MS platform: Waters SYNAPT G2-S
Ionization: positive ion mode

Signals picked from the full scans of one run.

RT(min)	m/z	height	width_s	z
3.42	181.060	3.2e4	7	1
3.42	257.080	1.1e4	7	1
3.42	135.055	1.1e4	7	-
3.42	202.107	4.6e3	8	1
3.42	112.076	4.0e3	6	-
3.42	184.097	3.8e3	7	1
3.42	165.054	3.5e3	7	-
3.42	126.091	2.9e3	7	-
3.42	228.097	2.3e3	7	-
3.42	136.061	2.2e3	7	-
3.43	202.118	6.1e3	19	-
3.43	171.076	4.1e3	6	1
3.43	307.031	2.9e3	6	-
3.43	350.122	2.9e3	6	1
3.43	153.138	2.4e3	5	-
3.45	330.059	1.8e4	8	1
3.45	271.059	7.7e3	7	1
3.45	240.159	5.1e3	6	-
3.45	279.133	4.4e3	11	-
3.45	447.090	3.1e3	7	1
3.45	181.133	3.1e3	6	-
3.45	477.100	2.8e3	7	1
3.47	340.102	1.1e4	6	1
3.47	164.070	5.4e3	6	-
3.47	215.117	2.8e3	4	1
3.48	326.086	4.5e3	5	1
3.48	150.055	4.4e3	6	1
3.48	139.050	4.1e3	7	-
3.48	179.118	3.1e3	5	-
3.50	301.211	6.3e3	5	1
3.53	118.086	2.6e4	30	-
3.53	287.196	1.2e4	7	1
3.53	150.077	1.0e4	8	1
3.53	282.119	8.8e3	8	1
3.53	152.057	4.9e3	20	-
3.55	127.039	2.0e4	11	1
3.55	303.070	5.4e3	11	1
3.56	165.102	8.4e4	3	1
3.56	493.279	7.8e3	5	1
3.58	137.071	2.8e3	4	-
3.60	688.584	2.7e3	7	2
3.62	501.064	1.7e4	10	1
3.62	751.091	1.2e4	8	1
3.62	226.143	1.1e4	11	1
3.62	132.102	4.7e3	12	-
3.62	108.011	4.2e3	14	-
3.62	110.060	3.2e3	14	1
3.63	126.022	3.2e4	13	1
3.63	251.036	1.7e4	10	1
3.63	376.050	1.5e4	10	-
3.63	626.078	1.4e4	9	1
3.63	813.597	2.9e3	8	-
3.63	814.598	2.7e3	6	1
3.65	239.138	2.7e3	15	1
3.65	134.097	2.2e3	8	1
3.67	144.102	1.0e6	18	1
3.68	148.133	8.4e3	3	-
3.72	104.107	3.7e4	4	1
3.75	242.186	4.3e3	4	-
3.75	195.113	2.9e3	5	-
3.82	126.091	2.5e4	5	1
3.82	177.168	2.9e3	3	-
3.85	158.117	4.0e3	28	1
3.90	137.071	2.7e5	4	1
3.90	274.117	2.2e3	4	1
3.92	360.361	4.3e3	31	-
3.92	179.005	2.1e3	9	1
3.94	333.333	4.4e3	31	-
3.95	140.071	3.8e4	6	1
3.99	142.123	1.8e4	4	1
4.02	132.102	2.0e4	6	1
4.02	212.103	3.8e3	15	1
4.04	254.161	5.9e3	5	-
4.04	346.221	2.6e3	6	1
4.08	332.330	1.8e4	31	-
4.10	304.299	4.5e3	31	-
4.14	138.055	3.3e5	13	1
4.19	229.154	3.3e4	7	1
4.19	204.123	6.2e3	8	1
4.19	230.186	5.2e3	4	1
4.19	181.061	4.9e3	6	1
4.19	174.112	3.6e3	12	1
4.19	141.066	2.5e3	14	-
4.19	133.032	2.3e3	13	1
4.19	148.097	2.1e3	17	1
4.20	160.097	1.1e4	12	1
4.22	109.076	1.1e4	5	-
4.22	126.103	6.1e3	4	1
4.24	182.058	3.7e3	4	-
4.26	364.903	5.7e3	4	-
4.26	198.052	3.2e3	5	-
4.27	201.933	1.9e4	8	1
4.27	225.970	5.8e3	5	1
4.27	267.110	5.3e3	7	1
4.27	264.998	3.9e3	9	1
4.27	176.875	2.7e3	10	-
4.27	756.809	2.7e3	5	-
4.29	715.852	2.7e3	6	1
4.29	301.907	2.4e3	9	-
4.31	691.816	2.0e4	10	1
4.31	593.839	1.0e4	10	1
4.31	695.811	2.2e3	8	-
4.35	122.071	2.3e3	6	-
4.44	528.846	3.2e5	11	1
4.44	626.822	2.7e5	11	1
4.44	332.893	2.6e5	11	1
4.44	234.917	1.7e5	12	1
4.44	136.940	1.6e5	12	1
4.44	430.869	8.5e4	11	1
4.44	822.775	5.3e4	11	1
4.44	724.799	3.2e4	11	1
4.44	630.819	2.2e4	11	1
4.44	532.843	1.6e4	11	1
4.44	826.773	8.9e3	11	1
4.44	728.795	4.1e3	11	1
4.46	336.890	5.4e3	12	1
4.46	434.866	3.6e3	11	-
4.49	299.910	1.0e4	5	-
4.49	495.862	9.6e3	4	1
4.49	397.886	8.3e3	4	1
4.49	789.792	2.8e3	16	-
4.51	201.933	3.0e4	10	1
4.51	756.808	4.2e3	4	-
4.51	560.856	3.0e3	3	-
4.51	758.806	2.7e3	4	-
4.51	658.832	2.3e3	4	-
4.52	198.052	2.4e3	6	1
4.56	364.903	1.7e4	10	1
4.58	527.872	4.4e3	9	-
4.58	690.842	3.3e3	7	1
4.62	204.123	2.1e4	8	1
4.62	108.011	2.5e3	15	-
4.62	145.049	2.3e3	8	1
4.64	126.022	1.5e4	14	1
4.64	414.004	3.3e3	10	-
4.64	163.977	2.2e3	11	-
4.66	539.019	3.1e3	9	1
4.69	174.123	5.0e4	10	1
4.69	229.154	6.0e3	12	1
4.69	304.299	3.1e3	20	-
4.69	144.102	2.2e3	11	-
4.71	332.330	1.2e4	21	1
4.71	248.148	3.6e3	9	1
4.71	241.154	3.1e3	12	1
4.72	204.134	2.9e3	6	1
4.72	311.159	2.9e3	9	1
4.74	230.124	9.9e3	5	1
4.74	188.102	3.8e3	5	1
4.79	360.361	2.8e3	21	-
4.81	277.088	3.9e3	6	-
4.81	185.959	3.5e3	4	-
4.81	316.981	3.1e3	6	-
4.83	174.050	1.0e4	5	-
4.83	338.055	6.9e3	5	-
4.83	284.971	6.0e3	6	-
4.83	530.979	5.8e3	16	-
4.83	584.062	5.0e3	4	-
4.83	448.976	4.1e3	15	1
4.83	694.985	3.1e3	14	1
4.83	398.983	2.9e3	6	-
4.83	202.969	2.9e3	5	-
4.83	612.983	2.8e3	8	1
4.83	595.972	2.6e3	5	-
4.83	666.065	2.3e3	5	-
4.83	502.059	2.2e3	4	1
4.84	169.985	2.7e4	7	1
4.87	579.998	4.7e4	7	1
4.87	333.991	3.1e4	7	1
4.87	826.006	2.1e4	6	1
4.87	497.996	2.0e4	7	1
4.87	662.000	1.7e4	7	1
4.87	744.003	1.6e4	6	1
4.87	251.988	1.3e4	7	-
4.87	415.993	7.5e3	7	1
4.87	644.991	4.1e3	6	1
4.87	160.034	2.4e3	8	-
4.87	324.040	2.1e3	7	-
4.89	834.510	3.9e3	6	1
4.92	515.005	4.0e5	9	1
4.92	268.997	3.6e5	10	1
4.92	433.003	3.1e5	9	1
4.92	186.995	2.6e5	10	1
4.92	843.016	2.4e5	8	1
4.92	104.992	2.0e5	10	1
4.92	761.013	1.9e5	8	1
4.92	679.010	1.9e5	8	1
4.92	597.008	1.6e5	9	1
4.92	351.000	3.6e4	9	1
4.92	802.013	7.9e3	9	1
4.92	843.517	6.1e3	8	1
4.92	802.515	3.1e3	9	2
4.98	784.974	4.4e3	8	1
4.99	702.971	3.3e3	9	-
5.01	587.037	3.2e3	7	-
5.01	620.969	2.7e3	10	1
5.01	219.035	2.6e3	8	-
5.01	538.966	2.3e3	15	-
5.03	341.029	4.5e3	7	1
5.03	128.954	2.9e3	10	-
5.03	505.035	2.6e3	7	-
5.03	292.958	2.4e3	9	-
5.04	177.024	6.7e3	7	1
5.04	382.050	5.2e3	11	1
5.04	259.026	2.5e3	7	-
5.06	321.114	4.2e3	9	1
5.06	184.036	2.3e3	12	-
5.10	277.088	9.4e3	8	1
5.11	360.068	3.2e3	12	1
5.11	293.062	2.1e3	7	-
5.14	127.039	7.4e3	6	-
5.14	347.034	6.9e3	6	1
5.14	325.052	6.7e3	5	1
5.14	363.008	3.9e3	5	-
5.14	204.134	2.6e3	10	1
5.19	187.045	2.8e3	14	1
5.21	271.139	1.0e4	14	1
5.21	165.063	8.2e3	21	1
5.21	293.121	2.7e3	12	1
5.26	270.180	4.3e3	8	1
5.28	311.159	8.1e3	5	1
5.28	240.123	2.5e3	6	1
5.30	233.050	2.4e3	7	-
5.31	211.069	5.9e3	5	1
5.35	241.154	7.0e3	33	1
5.35	245.160	6.3e3	9	1
5.38	198.087	2.7e3	7	-
5.38	304.165	2.2e3	10	1
5.41	143.082	1.2e5	12	1
5.41	101.071	2.3e3	11	-
5.48	160.108	5.2e3	18	1
5.48	215.139	2.8e3	21	1
5.50	152.057	3.1e3	10	1
5.51	338.086	3.6e4	6	1
5.51	162.055	1.4e4	6	1
5.51	207.113	5.6e3	17	1
5.51	281.149	3.3e3	8	1
5.51	360.068	2.8e3	6	1
5.51	184.037	2.5e3	6	1
5.53	285.155	2.3e3	5	1
5.56	223.107	4.4e3	11	-
5.62	271.139	1.8e4	6	1
5.85	162.112	2.4e5	23	1
5.85	103.039	1.4e4	23	1
5.85	152.057	4.0e3	6	1
5.85	102.092	3.9e3	23	1
5.87	132.077	3.4e4	18	1
6.02	366.108	5.2e3	22	-
6.02	290.149	2.5e3	9	1
6.03	301.150	3.3e3	9	-
6.05	144.102	4.8e3	10	1
6.07	190.144	2.4e3	9	1
6.08	190.118	2.9e3	10	-
6.14	146.093	3.3e4	14	1
6.15	297.144	5.0e5	8	1
6.15	192.102	7.7e3	10	1
6.15	253.154	3.5e3	9	1
6.15	255.133	3.3e3	9	1
6.15	344.206	3.0e3	10	1
6.15	129.066	2.5e3	16	1
6.15	210.112	2.3e3	11	1
6.22	365.105	4.4e4	20	-
6.22	381.078	1.9e4	20	1
6.22	127.039	7.3e3	17	1
6.22	145.050	6.5e3	17	1
6.22	360.150	2.5e3	9	1
6.22	325.112	2.2e3	18	1
6.23	163.060	4.2e3	10	1
6.25	176.103	7.8e3	8	1
6.25	124.087	4.3e3	22	1
6.25	316.211	2.5e3	7	1
6.30	229.154	1.1e5	7	1
6.32	301.150	8.8e3	5	1
6.34	226.107	8.9e3	9	1
6.35	284.171	4.4e3	8	1
6.40	160.108	4.2e3	15	1
6.40	313.139	2.8e3	8	1
6.42	295.128	6.0e3	8	1
6.44	217.129	3.6e4	17	1
6.44	231.170	2.1e4	8	1
6.44	259.092	2.9e3	7	1
6.44	166.086	2.8e3	8	1
6.44	200.103	2.3e3	17	-
6.46	127.050	5.5e3	7	-
6.50	171.113	2.7e3	15	1
6.54	169.061	2.2e3	11	-
6.55	146.118	2.2e4	17	1
6.60	176.128	6.9e3	6	1
6.60	203.139	2.4e3	10	1
6.62	379.120	2.7e3	18	1
6.71	252.144	3.7e3	9	1
6.71	362.217	2.8e3	8	1
6.72	160.133	9.3e4	10	1
6.72	217.154	2.4e4	13	1
6.72	101.060	8.4e3	17	1
6.72	407.184	2.4e3	6	1
6.75	294.144	9.5e3	8	1
6.75	259.165	4.5e3	11	1
6.77	126.055	2.6e3	8	1
6.79	281.149	1.1e4	7	1
6.79	288.228	6.8e3	13	1
6.79	325.112	5.1e3	27	1
6.79	145.050	4.9e3	20	-
6.79	340.186	2.4e3	12	1
6.80	170.092	7.4e3	16	-
6.80	311.160	2.7e3	9	1
6.84	258.110	5.3e4	7	1
6.84	104.107	2.2e4	7	1
6.86	317.160	2.2e3	16	-
6.89	269.139	1.8e4	10	-
6.89	267.201	1.7e4	5	-
6.89	172.097	6.8e3	12	1
6.89	130.086	6.5e3	14	1
6.89	126.092	4.4e3	9	1
6.89	274.091	2.1e3	24	1
6.91	189.123	7.1e3	20	1
6.91	129.102	3.1e3	21	-
6.94	168.066	2.3e3	6	-
6.98	168.076	3.3e3	7	1
6.98	316.175	2.9e3	8	1
6.99	365.104	2.3e4	23	1
6.99	381.078	1.4e4	19	1
6.99	163.060	4.3e3	27	1
6.99	707.219	2.9e3	14	1
7.02	343.123	3.1e3	11	1
7.04	266.159	1.4e4	11	-
7.04	342.154	5.2e3	11	1
7.11	267.133	1.7e6	7	1
7.11	318.190	5.5e3	6	1
7.11	225.123	3.0e3	10	1
7.11	223.144	2.9e3	8	1
7.21	289.150	6.0e3	6	-
7.23	262.128	4.1e3	8	1
7.26	182.081	2.4e4	6	1
7.31	311.123	2.6e3	7	1
7.32	229.118	2.1e4	34	-
7.32	132.066	2.6e3	36	-
7.34	304.175	3.7e4	5	1
7.34	196.097	1.4e4	5	1
7.36	334.185	3.7e3	7	-
7.36	422.143	2.4e3	6	1
7.38	382.076	1.1e4	6	1
7.38	486.195	5.9e3	7	1
7.38	206.045	4.7e3	6	1
7.39	392.133	7.7e3	6	1
7.41	289.150	9.4e3	5	-
7.41	261.144	2.1e3	6	-
7.43	366.063	2.5e3	7	1
7.48	248.112	1.9e4	25	1
7.50	266.123	4.8e3	23	-
7.56	382.076	1.2e4	6	1
7.56	206.045	5.9e3	6	1
7.58	486.195	1.2e4	5	1
7.58	334.185	6.5e3	6	1
7.58	291.161	5.0e3	7	-
7.58	305.076	2.5e3	7	-
7.59	230.121	2.5e3	35	-
7.61	286.139	1.7e4	21	1
7.61	189.087	3.9e3	21	-
7.61	176.092	3.0e3	5	-
7.68	130.050	3.9e3	9	1
7.68	212.052	3.3e3	6	1
7.70	284.043	2.7e3	6	1
7.71	276.143	2.9e4	6	-
7.71	413.238	5.0e3	5	1
7.75	290.159	6.3e4	4	1
7.75	241.129	1.4e4	7	1
7.75	437.238	4.2e3	5	1
7.76	314.123	8.9e3	10	1
7.76	121.065	3.1e3	12	1
7.76	343.160	2.9e3	20	-
7.76	170.092	2.5e3	20	1
7.76	138.091	2.4e3	14	-
7.80	255.133	2.2e4	14	1
7.80	210.112	2.6e3	15	-
7.83	157.061	2.2e3	9	-
7.84	175.071	5.2e3	9	-
7.90	276.143	4.9e4	5	1
7.91	262.128	1.9e4	5	1
7.91	356.133	3.7e3	14	1
7.91	227.113	2.3e3	16	-
7.95	334.185	2.4e3	5	-
7.98	176.067	3.9e3	6	1
8.02	178.071	2.5e3	6	-
8.03	453.123	1.4e4	8	1
8.05	259.128	7.6e3	7	1
8.05	213.123	3.3e3	7	1
8.05	277.093	2.2e3	8	1
8.11	303.154	2.9e3	6	1
8.15	306.154	5.5e3	5	1
8.15	473.176	3.9e3	6	-
8.18	384.114	3.1e3	5	-
8.20	348.069	4.8e3	5	1
8.25	365.173	1.2e4	14	1
8.27	467.248	1.3e4	7	1
8.27	350.180	2.4e3	6	1
8.30	261.144	1.9e4	5	1
8.37	245.113	6.7e3	6	1
8.37	298.052	2.6e3	7	1
8.38	297.144	6.2e4	30	1
8.38	351.158	6.9e3	8	1
